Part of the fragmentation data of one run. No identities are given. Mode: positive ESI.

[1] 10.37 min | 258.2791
128.948: 8.47
130.997: 9.68
156.913: 11.90
158.924: 8.26
159.087: 4.64
160.988: 13.71
167.046: 6.05
171.115: 8.06
182.952: 12.50
183.958: 11.90
198.989: 10.49
208.862: 8.06
215.059: 13.11
215.965: 6.65
217.169: 7.46
217.882: 10.69
234.979: 14.32
240.268: 12.71
250.125: 8.47
256.297: 8.87
258.277: 100.00

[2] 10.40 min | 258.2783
99.057: 19.65
130.895: 16.59
142.946: 22.71
174.900: 17.91
184.950: 30.57
184.969: 12.23
185.904: 27.95
190.931: 18.77
200.928: 17.91
209.008: 21.84
209.933: 28.83
212.011: 28.39
212.148: 12.66
214.916: 20.96
215.164: 27.51
218.070: 23.58
219.020: 16.59
219.111: 26.64
226.868: 24.89
236.088: 28.39
236.942: 24.45
258.278: 100.00

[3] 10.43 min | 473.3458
135.000: 10.46
198.955: 13.39
240.170: 11.51
243.947: 9.41
270.977: 7.74
277.171: 9.41
278.900: 11.71
323.231: 8.16
324.961: 5.86
340.877: 10.46
344.217: 5.44
370.972: 5.44
372.226: 11.30
375.181: 6.90
379.150: 10.88
385.181: 7.74
386.182: 10.25
389.855: 6.70
400.872: 6.90
427.887: 7.32
459.811: 8.37
473.343: 100.00

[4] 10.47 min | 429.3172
169.033: 12.30
174.087: 8.26
187.141: 5.80
226.955: 6.85
227.877: 9.67
232.934: 8.97
317.868: 8.09
332.256: 7.56
346.177: 7.21
356.890: 9.31
364.153: 8.09
364.199: 7.38
368.007: 5.98
371.934: 9.49
375.065: 5.98
384.857: 8.97
385.876: 7.21
389.136: 6.85
389.203: 7.38
407.204: 9.49
408.221: 6.68
429.319: 100.00

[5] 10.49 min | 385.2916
135.116: 11.31
170.922: 13.75
184.939: 11.31
229.041: 11.31
252.925: 10.42
262.942: 11.75
295.284: 10.64
303.857: 10.42
311.946: 15.30
323.073: 15.08
328.898: 12.63
331.017: 11.98
336.332: 10.42
339.214: 13.75
344.229: 12.41
345.896: 9.98
347.100: 10.42
357.421: 15.52
370.328: 11.98
372.275: 13.96
383.308: 9.98
385.292: 100.00

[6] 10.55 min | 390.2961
136.952: 11.79
152.905: 12.36
154.937: 9.50
156.951: 9.31
163.027: 11.60
180.952: 11.60
227.862: 8.75
261.064: 6.84
263.187: 7.79
269.243: 14.06
271.085: 9.70
304.937: 7.98
306.981: 9.89
324.907: 14.45
339.010: 11.79
339.918: 12.93
341.045: 6.84
348.001: 11.03
355.943: 9.12
361.942: 7.79
374.164: 8.37
390.294: 100.00

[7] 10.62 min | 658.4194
134.997: 77.64
226.949: 72.95
261.949: 45.87
270.980: 74.12
317.077: 63.53
348.919: 44.70
399.053: 52.93
407.936: 57.67
439.821: 54.10
466.252: 55.27
564.879: 52.93
569.785: 54.10
584.983: 78.81
611.895: 57.67
614.532: 56.49
616.175: 100.00
617.182: 45.87
617.332: 62.35
620.794: 57.67
636.763: 45.87
652.712: 45.87
655.629: 45.87

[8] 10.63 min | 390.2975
128.987: 4.46
150.134: 5.60
165.087: 4.77
192.921: 4.97
206.959: 4.87
216.993: 5.80
222.026: 5.70
248.912: 5.80
265.955: 6.22
273.943: 4.56
284.240: 5.80
289.021: 7.15
297.988: 6.32
330.969: 4.35
331.846: 4.87
347.092: 4.77
358.147: 5.39
363.166: 4.35
377.950: 5.29
388.245: 4.56
388.292: 4.87
390.297: 100.00

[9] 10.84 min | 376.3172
134.998: 3.69
197.098: 7.68
202.010: 4.14
204.871: 5.76
211.117: 9.45
220.029: 7.68
224.936: 7.39
246.878: 10.19
286.301: 4.73
295.934: 10.19
299.833: 7.09
313.170: 7.53
317.237: 6.50
318.181: 5.02
318.927: 5.91
332.928: 4.28
333.956: 4.28
334.910: 9.16
347.875: 5.61
373.906: 4.43
374.295: 5.47
376.317: 100.00

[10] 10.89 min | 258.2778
97.098: 17.42
119.003: 13.55
198.978: 10.97
216.023: 15.16
230.867: 15.81
236.957: 11.29
258.275: 100.00

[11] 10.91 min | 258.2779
91.053: 23.77
130.963: 14.34
145.100: 12.71
156.079: 20.08
164.995: 19.26
202.165: 25.00
212.928: 33.62
224.152: 16.39
229.026: 22.95
232.918: 15.58
239.174: 22.13
240.268: 19.26
242.036: 17.63
243.081: 14.34
258.277: 100.00

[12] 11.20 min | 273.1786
99.091: 9.56
117.935: 6.01
128.949: 5.60
135.000: 5.74
153.953: 7.65
158.927: 8.33
160.141: 7.51
177.972: 8.88
209.078: 6.42
212.208: 13.66
213.222: 5.60
229.218: 11.61
230.220: 37.70
231.230: 6.15
234.099: 5.05
247.226: 6.42
248.232: 20.21
249.239: 7.51
258.219: 7.38
271.167: 7.51
271.318: 8.33
273.180: 100.00

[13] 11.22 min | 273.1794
95.084: 4.44
111.120: 5.15
118.091: 4.98
126.103: 5.24
130.956: 4.35
131.111: 5.33
138.133: 3.91
163.106: 4.89
188.171: 4.00
195.106: 4.27
197.191: 7.20
212.209: 3.56
229.214: 9.69
230.219: 27.47
231.220: 11.47
233.128: 4.00
248.228: 7.64
251.061: 5.96
271.118: 4.80
271.190: 3.56
271.216: 3.64
273.178: 100.00

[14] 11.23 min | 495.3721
257.195: 19.95
267.161: 64.75
268.165: 26.59
275.203: 19.65
275.704: 28.91
276.205: 18.49
284.210: 18.21
285.173: 100.00
287.196: 22.55
303.183: 47.68
304.191: 21.68
321.198: 17.35
326.337: 16.76
362.406: 16.48
362.789: 17.92
363.720: 18.21
371.302: 54.64
371.374: 17.92
371.794: 17.05
380.304: 35.25
380.800: 45.65
495.369: 41.04

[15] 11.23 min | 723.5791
206.055: 6.32
217.107: 7.78
248.896: 5.83
267.165: 14.34
285.177: 17.61
303.184: 15.06
304.193: 8.87
306.207: 6.08
321.202: 6.68
374.302: 100.00
375.308: 11.06
376.308: 6.08
433.931: 7.17
454.229: 6.56
495.373: 9.48
496.407: 6.08
513.383: 12.15
514.402: 6.08
553.322: 8.26
569.206: 7.05
578.924: 6.56
721.561: 7.41

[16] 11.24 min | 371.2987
97.967: 59.77
160.953: 62.06
164.038: 72.41
201.162: 63.23
222.077: 55.18
228.917: 67.82
247.088: 66.65
267.159: 100.00
271.190: 62.06
273.176: 71.24
280.235: 60.94
285.167: 73.58
287.214: 70.12
303.186: 88.53
311.296: 63.23
325.331: 64.36
328.004: 70.12
329.249: 63.23
344.214: 70.12
346.255: 57.47
349.001: 65.53
360.018: 79.30

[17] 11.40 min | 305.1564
156.019: 12.09
158.962: 7.04
161.135: 9.20
171.034: 7.40
190.875: 7.58
199.169: 5.96
202.871: 7.04
225.916: 8.30
228.981: 10.83
238.941: 8.12
258.238: 7.58
281.198: 5.05
287.248: 5.96
303.202: 10.11
305.158: 100.00

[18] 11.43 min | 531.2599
135.002: 8.96
140.145: 8.96
221.955: 10.42
262.968: 9.87
263.049: 17.37
264.050: 12.79
273.943: 9.69
288.916: 8.96
296.876: 10.60
319.116: 8.78
329.248: 10.24
334.826: 10.42
361.988: 8.78
375.159: 13.53
376.172: 12.07
377.304: 10.05
394.881: 9.87
431.237: 15.91
432.235: 14.81
451.032: 9.33
487.311: 11.88
531.259: 100.00

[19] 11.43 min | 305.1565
135.002: 10.78
172.960: 11.41
186.129: 10.78
201.171: 14.16
228.027: 12.05
238.870: 12.05
251.020: 11.21
266.117: 13.32
272.127: 21.98
279.176: 15.86
281.134: 38.26
281.232: 13.53
283.130: 12.05
284.136: 12.26
287.042: 11.21
287.322: 11.21
290.142: 64.70
291.133: 13.32
293.146: 13.11
302.153: 14.38
303.192: 15.22
305.155: 100.00

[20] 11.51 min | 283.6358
155.957: 72.33
200.934: 72.33
208.882: 90.75
217.081: 100.00
217.107: 90.75
259.895: 60.02
263.123: 75.38
265.173: 64.60
265.254: 72.33
265.913: 56.92
268.302: 90.75
281.135: 38.46

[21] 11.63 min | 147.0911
103.957: 9.92
106.006: 10.12
121.087: 9.72
121.974: 11.94
122.020: 11.13
122.095: 9.11
122.835: 6.48
123.962: 9.72
124.013: 6.88
126.952: 12.76
130.008: 7.69
132.070: 13.77
132.968: 9.72
133.959: 12.95
134.096: 8.50
135.103: 100.00
147.089: 9.31

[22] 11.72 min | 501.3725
150.122: 13.16
226.951: 25.44
304.264: 11.62
308.895: 6.58
309.220: 10.09
331.955: 8.99
337.271: 7.24
349.894: 11.84
353.268: 5.70
353.825: 8.33
375.173: 11.84
388.858: 8.77
401.015: 8.99
430.844: 7.89
432.962: 11.18
433.102: 8.33
440.243: 7.02
460.541: 10.96
467.047: 7.24
475.529: 14.48
501.377: 100.00

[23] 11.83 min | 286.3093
105.066: 6.11
133.101: 5.87
135.005: 6.11
145.098: 6.60
160.083: 4.89
185.110: 5.99
190.170: 4.40
202.180: 6.60
215.141: 7.21
217.101: 6.23
239.923: 6.11
243.162: 7.58
243.221: 5.38
243.891: 8.31
244.234: 5.75
245.239: 5.87
248.240: 4.03
267.232: 7.21
268.297: 10.76
269.312: 4.52
284.313: 8.68
286.310: 100.00

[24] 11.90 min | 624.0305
254.930: 3.14
265.919: 2.62
274.934: 2.90
292.924: 2.87
331.954: 6.59
333.951: 3.30
351.960: 5.22
352.945: 3.23
353.956: 2.93
373.968: 4.79
393.970: 7.05
413.989: 4.12
415.974: 3.85
455.987: 3.69
475.992: 5.62
477.987: 6.93
540.007: 19.19
540.064: 2.81
558.014: 4.33
621.955: 4.12
622.029: 100.00
624.034: 5.19

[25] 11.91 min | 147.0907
94.064: 22.63
104.008: 20.80
105.953: 10.22
106.002: 31.03
112.075: 19.35
120.077: 20.43
121.967: 11.32
122.019: 33.94
123.970: 24.82
126.967: 11.68
128.046: 21.17
131.967: 23.35
131.983: 9.12
132.084: 25.17
134.096: 63.13
134.116: 9.12
135.103: 100.00
143.981: 15.70

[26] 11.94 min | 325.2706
190.043: 6.03
219.062: 6.34
226.904: 6.03
243.888: 8.60
254.932: 5.58
267.255: 7.39
277.101: 5.73
279.715: 3.47
285.281: 4.68
286.309: 11.61
287.913: 6.34
310.306: 8.29
322.140: 4.83
325.271: 100.00

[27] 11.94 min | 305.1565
97.990: 10.09
169.157: 9.87
200.894: 12.72
262.855: 10.75
263.135: 10.96
266.289: 9.65
287.227: 8.33
303.194: 12.50
305.156: 100.00

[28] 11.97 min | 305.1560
175.139: 6.35
258.975: 12.70
281.085: 4.49
285.164: 5.88
305.156: 100.00

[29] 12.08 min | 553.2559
158.962: 7.62
174.979: 6.63
184.882: 7.12
200.953: 6.51
259.128: 6.76
268.940: 6.76
269.867: 6.02
307.201: 7.37
323.220: 7.86
330.912: 7.62
353.832: 6.63
354.934: 7.62
371.355: 6.27
405.163: 7.25
407.168: 6.39
416.080: 6.27
418.878: 5.77
419.188: 18.92
437.191: 7.25
536.490: 5.90
551.622: 6.39
553.253: 100.00

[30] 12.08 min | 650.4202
128.953: 10.53
226.901: 9.84
240.960: 10.30
262.919: 10.07
280.885: 10.30
358.957: 12.59
371.225: 11.44
380.916: 11.21
401.865: 8.92
413.874: 13.73
430.906: 9.61
471.808: 12.59
477.153: 11.21
534.859: 10.07
539.019: 9.84
584.901: 9.61
585.224: 11.21
586.173: 9.84
592.211: 9.16
647.151: 11.44
648.542: 10.99
650.419: 100.00

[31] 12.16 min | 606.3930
158.959: 13.73
181.902: 20.90
200.956: 19.10
226.177: 19.40
226.961: 13.43
243.156: 15.53
250.919: 17.02
262.952: 12.54
264.267: 14.03
310.990: 14.62
336.949: 16.13
346.311: 16.71
401.024: 18.51
401.933: 14.62
404.911: 17.91
483.294: 18.51
491.184: 14.62
545.355: 15.53
604.235: 15.53
604.513: 20.59
604.569: 12.84
606.393: 100.00

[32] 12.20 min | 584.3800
131.068: 8.93
135.005: 10.89
173.073: 10.00
194.090: 7.86
218.918: 7.14
223.881: 8.93
278.915: 7.86
282.281: 6.61
287.180: 6.79
298.281: 8.93
311.935: 8.75
336.927: 10.18
344.934: 8.57
376.968: 8.22
494.277: 8.75
498.889: 5.54
536.486: 5.89
550.325: 7.68
581.595: 7.32
582.507: 5.89
582.877: 9.11
584.380: 100.00

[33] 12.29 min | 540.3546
151.148: 14.44
158.964: 12.65
189.142: 8.58
204.185: 9.03
232.912: 15.58
268.943: 12.41
278.106: 8.35
364.286: 13.32
404.909: 9.48
406.936: 12.19
460.251: 12.65
461.276: 10.61
472.893: 12.65
488.453: 8.35
493.812: 10.38
496.975: 8.12
505.315: 8.12
536.066: 10.38
537.585: 13.55
538.391: 15.12
538.599: 19.41
540.354: 100.00

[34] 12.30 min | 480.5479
135.002: 12.45
145.900: 7.90
158.962: 13.05
194.931: 9.69
196.166: 6.13
217.098: 9.29
227.222: 11.86
256.259: 9.88
266.150: 9.48
270.057: 6.32
288.920: 7.71
311.001: 9.69
327.950: 6.92
364.868: 10.28
413.243: 10.47
418.808: 6.92
428.159: 7.51
439.237: 10.08
450.440: 5.53
464.522: 10.47
478.728: 9.69
480.548: 100.00

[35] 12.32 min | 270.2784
119.088: 10.94
129.956: 9.00
131.082: 5.82
132.977: 11.29
135.003: 9.88
136.001: 9.70
137.131: 10.76
186.189: 9.17
211.238: 8.29
230.897: 5.64
231.996: 5.11
235.166: 7.06
236.939: 6.00
252.273: 8.64
268.199: 7.93
270.279: 100.00

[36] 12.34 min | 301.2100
106.060: 6.16
109.101: 10.27
159.142: 13.24
162.134: 7.53
184.890: 12.56
240.246: 14.84
241.241: 10.27
245.224: 8.22
257.248: 11.65
258.247: 44.75
259.249: 13.93
259.279: 9.81
274.075: 9.59
275.249: 9.81
276.255: 13.01
278.269: 12.78
283.161: 8.22
283.265: 8.45
301.210: 100.00

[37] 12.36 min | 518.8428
113.938: 100.00
145.012: 92.75
191.186: 60.88
229.131: 65.24
244.977: 71.03
270.312: 79.71
301.199: 55.09
314.997: 65.24
372.276: 65.24
403.003: 49.31
413.126: 53.63
458.204: 37.69
463.364: 47.84
472.284: 52.20
496.061: 56.56
498.418: 37.69
516.295: 50.73
516.349: 68.13
516.426: 44.95
516.887: 53.63
518.846: 88.43

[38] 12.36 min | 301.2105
101.058: 14.45
123.117: 10.25
130.886: 9.56
233.916: 5.59
240.234: 15.84
257.255: 9.56
258.248: 27.73
258.282: 8.39
259.276: 12.59
260.036: 5.36
275.253: 32.86
276.267: 6.29
277.052: 9.33
284.129: 12.59
299.182: 8.39
299.344: 10.02
301.210: 100.00

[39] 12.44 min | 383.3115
142.076: 14.49
149.020: 8.19
162.908: 12.61
184.069: 8.83
229.104: 8.19
252.874: 9.88
253.153: 14.71
285.073: 12.82
295.202: 13.02
302.212: 10.93
302.939: 7.35
335.212: 11.55
338.957: 11.98
341.266: 14.49
348.042: 11.35
381.308: 9.03
383.309: 100.00

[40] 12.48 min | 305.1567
159.115: 6.20
196.019: 8.07
262.858: 8.64
285.228: 8.07
289.164: 5.19
303.223: 5.19
305.156: 100.00

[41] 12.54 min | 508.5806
170.007: 11.78
170.971: 12.47
197.966: 12.24
203.992: 7.39
256.301: 14.32
293.208: 6.70
297.237: 6.70
306.896: 12.24
332.209: 8.31
339.211: 9.24
438.816: 9.01
441.171: 10.85
449.778: 7.86
471.121: 5.54
475.203: 6.93
506.389: 6.23
506.461: 11.08
506.515: 6.70
506.569: 8.08
508.577: 100.00

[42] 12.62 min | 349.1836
117.967: 5.87
149.903: 4.94
173.083: 7.71
266.959: 3.55
301.261: 8.80
306.275: 8.80
329.250: 9.11
347.167: 10.03
349.182: 100.00

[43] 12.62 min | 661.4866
217.093: 7.98
224.897: 7.60
249.899: 11.60
252.868: 7.42
293.212: 11.41
296.900: 8.56
303.227: 8.17
304.851: 8.37
318.937: 12.36
364.902: 9.50
381.289: 8.37
382.296: 7.79
429.828: 8.17
432.427: 7.42
460.874: 10.08
527.873: 7.98
561.040: 8.94
644.628: 8.37
657.475: 7.79
659.616: 9.12
659.958: 9.31
661.487: 100.00

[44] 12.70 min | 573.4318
125.936: 12.72
158.961: 13.51
164.995: 11.53
205.193: 7.35
286.311: 9.94
296.873: 6.96
302.925: 6.56
336.920: 10.74
337.903: 8.15
344.262: 6.76
381.993: 6.76
426.324: 9.34
437.883: 6.56
438.199: 9.34
442.782: 11.73
504.855: 7.16
507.228: 10.93
532.263: 6.56
570.615: 10.34
571.502: 8.15
571.583: 11.53
573.433: 100.00

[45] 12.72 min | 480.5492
151.148: 7.51
184.904: 6.49
212.098: 6.12
216.097: 5.35
218.105: 6.24
262.142: 6.88
288.917: 6.12
349.258: 5.99
356.184: 7.39
404.731: 7.26
412.196: 4.59
464.522: 5.86
465.526: 3.44
474.726: 5.99
478.345: 5.10
478.972: 4.33
480.549: 100.00

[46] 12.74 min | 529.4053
108.082: 8.58
173.081: 11.81
184.882: 6.47
195.095: 8.90
200.948: 6.63
240.120: 6.47
270.970: 8.90
279.838: 6.47
311.257: 6.79
326.053: 9.22
335.890: 5.83
372.972: 10.68
377.301: 7.12
390.319: 5.83
394.893: 5.83
397.353: 7.77
412.345: 5.50
462.876: 7.93
463.750: 9.22
493.547: 7.12
526.310: 12.94
529.406: 100.00

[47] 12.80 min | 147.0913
103.957: 3.95
105.953: 18.47
107.074: 6.08
107.089: 5.34
119.059: 4.80
120.080: 6.40
121.967: 9.07
122.099: 5.12
123.964: 18.68
132.075: 5.87
134.096: 22.30
134.963: 4.48
135.103: 100.00
136.101: 4.59
144.985: 4.59
147.089: 5.12

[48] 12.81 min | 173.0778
126.065: 5.65
131.066: 12.42
158.097: 7.42
159.095: 8.06
160.083: 7.74
160.100: 10.49
173.077: 100.00

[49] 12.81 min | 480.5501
135.012: 13.94
242.281: 10.45
255.142: 10.25
265.962: 7.58
272.982: 9.63
340.932: 10.86
343.144: 7.58
346.859: 8.40
359.240: 9.01
369.903: 5.53
381.328: 6.35
413.304: 10.25
422.854: 5.74
441.288: 6.56
445.210: 6.97
460.374: 6.35
464.509: 8.81
467.865: 5.94
477.901: 6.97
478.332: 14.34
478.850: 6.56
480.549: 100.00

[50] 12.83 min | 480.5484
121.099: 9.42
163.972: 9.93
184.072: 7.70
184.888: 15.06
208.885: 4.45
210.923: 10.10
216.929: 5.14
242.294: 6.51
252.875: 7.36
256.275: 12.16
257.306: 6.68
278.900: 8.22
329.158: 7.53
342.882: 5.65
381.312: 9.42
395.301: 5.65
410.864: 6.16
478.197: 5.48
478.933: 8.91
480.549: 100.00

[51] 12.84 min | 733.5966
111.118: 11.18
124.997: 14.20
131.089: 16.56
133.081: 12.04
184.072: 100.00
185.076: 22.36
186.078: 44.51
447.906: 11.83
554.479: 11.61
589.557: 12.48
590.540: 14.20
591.574: 38.72
592.563: 16.56
592.609: 12.48
596.375: 11.40
598.856: 12.04
730.474: 19.79
730.566: 18.92
730.973: 41.72
731.484: 31.18
731.601: 32.47
733.592: 34.62

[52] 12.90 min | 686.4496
115.069: 7.29
136.010: 8.48
146.979: 6.62
166.083: 6.88
184.072: 12.72
226.953: 7.68
253.876: 7.29
265.968: 7.42
282.853: 7.15
294.929: 6.62
364.355: 6.76
380.912: 6.88
410.872: 6.88
424.913: 6.88
481.201: 8.21
548.725: 6.76
551.825: 10.06
618.538: 7.02
683.968: 8.34
684.407: 8.08
684.445: 11.92
686.449: 100.00

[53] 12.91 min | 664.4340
134.998: 6.35
164.005: 7.04
172.116: 6.76
200.952: 12.55
226.949: 11.17
242.945: 6.35
270.980: 6.62
311.298: 14.48
449.934: 7.59
508.928: 7.45
509.256: 6.21
514.370: 7.59
593.850: 7.73
596.132: 7.59
597.800: 6.76
609.073: 7.86
653.949: 8.28
661.610: 6.35
662.434: 8.14
662.590: 6.62
662.871: 8.69
664.435: 100.00

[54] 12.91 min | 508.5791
172.116: 7.64
173.076: 6.87
177.163: 8.78
242.842: 7.06
254.247: 7.25
256.295: 8.40
270.309: 8.01
271.321: 11.45
284.281: 6.30
284.324: 23.10
289.936: 6.49
327.215: 11.45
340.297: 11.07
366.828: 6.87
396.759: 12.98
434.794: 11.07
441.363: 10.50
467.332: 7.06
488.528: 6.49
492.508: 10.30
506.560: 9.16
508.582: 100.00

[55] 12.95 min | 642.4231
133.089: 3.83
158.961: 4.07
173.075: 4.07
200.950: 4.63
226.952: 6.86
244.974: 4.54
270.971: 4.39
294.898: 5.34
350.267: 5.66
350.905: 4.94
353.923: 4.07
370.881: 3.83
421.879: 3.83
454.842: 3.83
508.957: 4.07
602.996: 3.91
605.002: 4.07
627.311: 4.39
639.408: 4.46
640.406: 4.39
640.494: 4.54
642.429: 100.00

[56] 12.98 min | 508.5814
218.918: 8.23
226.951: 8.09
256.295: 8.92
262.897: 4.53
269.257: 5.08
270.317: 13.44
312.868: 4.11
322.967: 5.35
327.864: 10.29
354.342: 4.25
354.889: 3.70
365.309: 5.21
383.325: 7.41
406.278: 6.59
439.280: 5.21
464.257: 4.66
465.329: 4.80
492.566: 3.98
505.338: 4.11
505.535: 6.86
506.310: 4.11
508.580: 100.00

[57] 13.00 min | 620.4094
149.018: 4.10
150.130: 8.50
217.107: 4.17
226.948: 10.78
244.162: 4.56
332.947: 4.25
351.971: 4.17
393.973: 8.05
401.937: 4.48
413.981: 7.97
455.992: 5.16
466.325: 5.09
475.997: 7.44
478.977: 5.01
493.989: 4.10
540.007: 25.29
541.012: 7.21
558.012: 7.97
560.024: 4.25
574.413: 4.86
618.418: 5.24
620.408: 100.00

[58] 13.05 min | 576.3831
162.111: 3.34
163.144: 2.84
226.135: 3.12
226.170: 2.56
244.975: 2.56
319.286: 2.62
388.273: 3.62
411.280: 3.68
436.805: 3.56
488.335: 3.01
497.250: 3.12
530.368: 2.73
532.267: 3.12
533.356: 3.29
533.834: 2.79
537.302: 3.73
573.396: 2.51
573.517: 2.79
574.406: 3.68
574.537: 4.74
574.876: 3.23
576.382: 100.00

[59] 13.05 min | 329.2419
135.001: 8.99
135.118: 6.44
173.157: 5.99
217.102: 4.22
228.099: 5.44
249.258: 3.99
259.266: 6.55
261.136: 5.55
262.130: 5.22
263.117: 5.99
267.268: 4.33
268.275: 10.21
269.257: 3.66
283.295: 5.33
286.280: 9.55
287.271: 5.66
291.178: 4.77
301.068: 3.88
303.286: 6.44
313.896: 3.44
327.190: 7.32
329.242: 100.00

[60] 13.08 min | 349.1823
127.145: 6.90
136.099: 5.93
148.028: 5.83
184.071: 12.19
194.903: 4.32
262.942: 3.99
264.266: 5.29
265.277: 6.04
302.804: 5.18
321.238: 3.56
336.164: 4.21
347.160: 2.48
347.286: 7.12
349.184: 100.00

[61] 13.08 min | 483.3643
171.000: 9.15
174.075: 9.82
184.069: 8.26
189.013: 22.09
251.005: 9.15
270.971: 13.39
329.170: 10.05
329.234: 7.81
330.168: 11.61
353.792: 8.04
359.154: 14.28
395.333: 12.72
396.933: 9.38
418.976: 8.48
442.300: 7.37
477.736: 8.26
480.547: 52.25
480.786: 13.39
481.363: 12.95
481.550: 74.32
481.812: 11.61
483.363: 100.00

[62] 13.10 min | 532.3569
133.081: 5.38
150.130: 5.77
158.965: 11.54
177.113: 8.94
199.130: 4.04
202.996: 4.71
270.981: 4.90
326.906: 5.87
329.244: 11.54
385.358: 4.42
395.234: 5.00
396.926: 5.00
415.261: 4.04
442.368: 7.40
459.317: 5.00
462.860: 4.14
465.213: 7.89
466.214: 4.42
486.161: 5.10
529.901: 6.06
530.268: 4.71
532.360: 100.00

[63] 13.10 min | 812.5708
135.003: 2.43
135.104: 4.51
150.128: 100.00
151.130: 19.07
184.073: 23.65
185.072: 3.51
200.953: 2.53
810.608: 2.33

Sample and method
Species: Streptococcus infantis
Instrument: maXis
Material: biofilm extract
Title: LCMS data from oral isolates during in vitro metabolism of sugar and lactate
